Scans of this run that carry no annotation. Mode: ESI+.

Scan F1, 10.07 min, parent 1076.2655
data <- data.frame(mz = c(417.0080, 428.7550, 429.0891, 445.2100, 460.8590, 474.9860, 503.2560, 519.2231, 563.0511, 580.2420, 653.1350, 750.7960, 793.4720, 801.2570, 804.4570, 804.7670, 811.7581, 872.6470, 887.8960, 1008.0720, 1008.6891, 1009.5970),
  intensity = c(9.19, 17.64, 21.19, 19.97, 18.71, 33.06, 26.95, 9.33, 75.00, 10.60, 15.75, 11.44, 9.13, 11.49, 87.55, 68.26, 10.10, 100.00, 12.21, 14.79, 15.31, 16.52))

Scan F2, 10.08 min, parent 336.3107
data <- data.frame(mz = c(88.9590, 91.0330, 151.1120, 158.8650, 171.0750, 179.8850, 200.8120, 221.1690, 242.9390, 294.8680, 319.0950, 319.3950),
  intensity = c(18.21, 3.12, 100.00, 6.67, 13.22, 3.67, 4.03, 9.38, 3.79, 3.72, 12.92, 12.17))

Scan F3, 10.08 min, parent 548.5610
data <- data.frame(mz = c(79.0860, 81.0230, 96.0850, 105.0360, 108.9610, 121.0390, 123.1560, 133.1391, 134.9920, 147.1170, 161.2120, 177.1390, 195.1670, 207.1660, 253.9571, 259.2490, 276.1941, 276.9230, 294.3340, 302.2320, 368.3680, 500.4130),
  intensity = c(6.65, 4.28, 13.66, 12.34, 4.48, 13.24, 6.36, 14.45, 8.86, 4.52, 10.59, 4.84, 3.70, 7.42, 4.75, 18.95, 100.00, 3.89, 16.89, 3.84, 4.11, 3.66))

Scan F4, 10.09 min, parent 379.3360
data <- data.frame(mz = c(69.0510, 81.0370, 83.0770, 93.1150, 95.0210, 107.0400, 109.1000, 125.1260, 145.0360, 147.0711, 149.0181, 157.2060, 159.1070, 161.1990, 187.0201, 201.1630, 215.2050, 239.1100, 253.0320, 295.2320, 309.2191, 379.3400),
  intensity = c(77.20, 12.47, 30.13, 4.52, 5.83, 6.51, 6.43, 14.43, 18.87, 6.18, 7.84, 4.30, 20.61, 7.96, 5.21, 9.12, 5.74, 6.81, 22.97, 15.58, 12.04, 100.00))

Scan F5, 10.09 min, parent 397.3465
data <- data.frame(mz = c(68.9740, 83.0890, 106.9700, 134.9310, 147.1490, 159.0370, 174.9880, 187.1960, 199.1481, 201.1011, 205.1950, 213.1860, 217.0231, 242.7450, 245.1910, 267.1730, 271.1750, 313.0540, 327.3280, 328.9040),
  intensity = c(100.00, 21.49, 29.28, 25.02, 26.11, 27.83, 19.71, 25.27, 56.17, 34.41, 19.34, 42.43, 43.43, 22.68, 15.74, 22.56, 87.49, 72.76, 51.36, 39.37))

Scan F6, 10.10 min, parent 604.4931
data <- data.frame(mz = c(79.1051, 81.0490, 83.0701, 163.0900, 169.1350, 199.2271, 217.2170, 227.1010, 241.0540, 253.1081, 307.0600, 309.3380, 310.8361, 317.3600, 334.7700, 335.1340, 335.8210, 464.2180, 491.3190, 496.1840, 569.5280, 587.5730),
  intensity = c(8.50, 8.70, 12.93, 9.79, 13.27, 8.46, 10.69, 13.44, 23.21, 7.65, 20.01, 100.00, 14.59, 24.69, 28.52, 41.19, 12.02, 9.58, 15.60, 12.83, 64.50, 61.04))

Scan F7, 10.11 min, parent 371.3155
data <- data.frame(mz = c(71.0291, 99.1010, 101.0520, 111.1190, 119.1071, 128.9941, 147.0430, 197.1741, 230.8680, 268.1820, 279.1091, 285.0840, 301.3031, 335.0660),
  intensity = c(8.24, 2.98, 22.22, 58.35, 2.79, 100.00, 64.60, 2.31, 3.57, 8.65, 2.12, 6.44, 3.88, 4.91))

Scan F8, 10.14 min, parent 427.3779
data <- data.frame(mz = c(71.0981, 85.0080, 100.9620, 111.0030, 129.1350, 138.9120, 185.0370, 202.9820, 226.7730, 245.0861, 269.0731, 287.1690, 328.7090, 392.2890, 409.2660),
  intensity = c(12.59, 12.28, 32.68, 18.59, 100.00, 15.43, 29.82, 66.35, 20.07, 17.14, 71.39, 30.81, 22.10, 27.57, 18.74))

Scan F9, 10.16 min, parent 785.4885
data <- data.frame(mz = c(95.0560, 147.1200, 177.1300, 184.1031, 223.0170, 242.7331, 255.0010, 262.8170, 263.1550, 311.0300, 378.7001, 405.3090, 447.0230, 461.3280, 507.1370, 514.8750, 601.4531, 601.8380, 602.3420, 602.9481, 650.2380, 769.3450),
  intensity = c(3.19, 2.91, 7.01, 24.06, 6.04, 11.68, 9.65, 6.41, 4.00, 3.66, 4.30, 4.53, 11.57, 6.56, 4.20, 7.14, 100.00, 44.85, 8.47, 4.18, 5.64, 6.20))

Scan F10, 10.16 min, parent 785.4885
data <- data.frame(mz = c(441.3550, 446.8840, 503.2410, 506.4080, 507.4131, 508.3600, 514.8430, 582.7950, 601.5850, 602.1220, 650.7421, 651.3160, 718.7690, 739.9940, 742.3901, 769.5220, 776.9611),
  intensity = c(2.27, 8.34, 3.39, 3.20, 4.73, 4.22, 16.38, 8.80, 100.00, 2.13, 11.15, 2.39, 8.97, 2.11, 2.04, 2.68, 2.37))

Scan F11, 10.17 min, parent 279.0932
data <- data.frame(mz = c(81.0900, 87.0010, 90.8770, 149.0730, 155.0420, 164.9020, 186.9810, 195.0491, 201.0850, 218.8080, 219.1190, 223.0270, 233.0050, 236.7701, 251.1130),
  intensity = c(12.85, 6.02, 3.68, 41.89, 4.52, 23.69, 5.90, 18.07, 11.20, 4.52, 28.96, 100.00, 18.21, 6.44, 16.90))

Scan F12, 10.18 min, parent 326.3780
data <- data.frame(mz = c(71.0520, 85.0510, 98.9901, 129.1400, 134.1561, 151.0470, 164.9420, 183.0850, 224.0730, 251.9120, 291.1990, 309.0030),
  intensity = c(17.95, 11.31, 100.00, 24.43, 20.68, 12.21, 26.08, 61.50, 13.84, 11.49, 16.10, 16.39))

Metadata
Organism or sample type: Komagataella phaffii
Mass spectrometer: Orbitrap ID-X
Study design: Lipidomics of the yeast Komagataella phaffii by reverse-phase LC-MS/MS and MSn on an Orbitrap ID-X. The data set serves lipid annotation using MS3 fragmentation; no experimental groups are compared.
Preparation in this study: Reverse phase Acquity HSS T3 column (2.1x150 mm, 1.8 um), ACN/water and IPA/ACN with ammonium formate and formic acid, 23 min gradient; Orbitrap ID-X, positive mode, MSn with ion trap MS3.
Sample: material: yeast cells; method: reverse phase, positive mode, MSn (MS3) on Orbitrap ID-X
Title: Komagataella phaffii lipids RP IDX
